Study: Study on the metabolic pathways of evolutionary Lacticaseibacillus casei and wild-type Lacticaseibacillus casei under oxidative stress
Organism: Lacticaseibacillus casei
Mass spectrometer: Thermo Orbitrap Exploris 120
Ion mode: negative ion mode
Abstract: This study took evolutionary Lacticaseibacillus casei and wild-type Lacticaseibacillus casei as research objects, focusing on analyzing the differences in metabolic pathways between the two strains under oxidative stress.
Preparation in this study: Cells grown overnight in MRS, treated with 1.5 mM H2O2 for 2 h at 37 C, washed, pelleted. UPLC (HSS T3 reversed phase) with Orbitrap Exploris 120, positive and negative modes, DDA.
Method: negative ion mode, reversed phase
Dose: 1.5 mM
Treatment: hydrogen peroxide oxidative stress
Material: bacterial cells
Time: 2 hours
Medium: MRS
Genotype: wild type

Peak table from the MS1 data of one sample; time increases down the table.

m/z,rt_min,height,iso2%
840.8868,3.29,4.5e5,-
563.2473,3.29,4.4e5,-
261.1247,3.30,3.4e6,-
426.1996,3.30,1.2e6,-
833.4192,3.30,1.1e6,-
829.3875,3.30,8.4e5,-
397.2213,3.30,5.7e5,-
774.3492,3.30,5.5e5,-
539.2483,3.30,5.4e5,-
78.1456,3.30,4.9e5,-
472.2419,3.30,2.7e6,-
776.3962,3.30,1.5e6,13
594.3266,3.30,5.7e5,-
470.2616,3.30,5.0e5,-
523.2527,3.30,4.7e5,-
567.2410,3.30,4.6e5,-
729.3947,3.30,4.4e5,-
183.1141,3.30,4.0e5,-
877.4444,3.31,2.7e6,16
326.2089,3.31,2.1e6,-
343.1989,3.31,1.4e6,-
514.2160,3.31,9.9e5,-
365.1568,3.31,7.1e5,-
371.2666,3.31,7.1e5,-
551.2839,3.31,6.0e5,-
498.2218,3.31,4.7e5,-
656.2915,3.31,4.4e5,-
628.3111,3.31,1.2e6,-
216.0879,3.31,1.0e6,-
308.1354,3.31,6.9e5,-
600.2650,3.31,5.0e5,-
622.3214,3.31,4.8e5,-
315.0661,3.31,4.6e5,-
403.1727,3.31,4.6e5,-
451.1475,3.31,2.3e6,12
667.3429,3.31,2.2e6,8
741.3428,3.31,1.5e6,-
314.2089,3.31,1.4e6,-
448.2304,3.31,1.3e6,-
738.3803,3.31,1.3e6,-
438.2363,3.31,6.7e5,-
473.2256,3.31,6.2e5,-
350.1723,3.31,6.2e5,-
667.3065,3.31,6.1e5,-
754.3394,3.31,6.0e5,-
716.3496,3.31,5.7e5,58
867.4250,3.31,4.9e5,-
566.2588,3.31,4.6e5,-
683.3718,3.32,1.4e6,-
722.3012,3.32,9.3e5,-
442.1946,3.32,4.9e5,-
429.1996,3.32,4.6e5,-
989.5092,3.32,4.3e5,-
745.3281,3.32,4.3e5,-
698.2537,3.32,4.1e5,-
411.1890,3.32,4.0e5,-
381.1782,3.32,2.8e6,-
862.4444,3.32,2.6e6,14
440.2520,3.32,2.0e6,-
342.1672,3.32,1.4e6,-
455.0979,3.32,1.2e6,-
240.1357,3.32,9.3e5,-
995.9560,3.32,7.6e5,-
836.8699,3.32,6.9e5,-
571.2742,3.32,6.8e5,-
901.4041,3.32,5.7e5,-
717.8366,3.32,5.7e5,-
517.2421,3.32,5.5e5,-
771.3730,3.32,5.5e5,-
215.1040,3.32,5.1e5,-
399.2253,3.32,4.9e5,-
796.3863,3.32,4.6e5,-
801.8949,3.32,4.5e5,-
293.1147,3.33,3.2e6,-
452.2158,3.33,2.0e6,-
444.2465,3.33,4.5e5,-
213.0883,3.33,4.5e5,-
528.2323,3.33,4.3e5,-
341.1468,3.33,4.2e5,-
425.2052,3.33,2.6e6,-
322.1543,3.33,1.6e6,-
447.2254,3.33,1.0e6,-
456.2105,3.33,7.1e5,-
290.1152,3.33,6.3e5,-
452.2509,3.33,4.8e5,-
298.1413,3.34,2.7e6,-
370.1624,3.34,2.7e6,-
624.3373,3.34,1.7e6,-
740.3595,3.34,7.7e5,-
324.1932,3.34,5.8e5,-
853.4102,3.34,4.8e5,-
317.1259,3.34,4.1e5,-
810.4031,3.34,8.7e5,-
714.3316,3.34,7.3e5,-
651.2564,3.34,7.0e5,-
573.3264,3.34,6.8e5,-
689.2913,3.34,5.9e5,-
786.4019,3.34,5.3e5,-
75.7070,3.34,4.1e5,-
324.1572,3.35,3.0e6,-
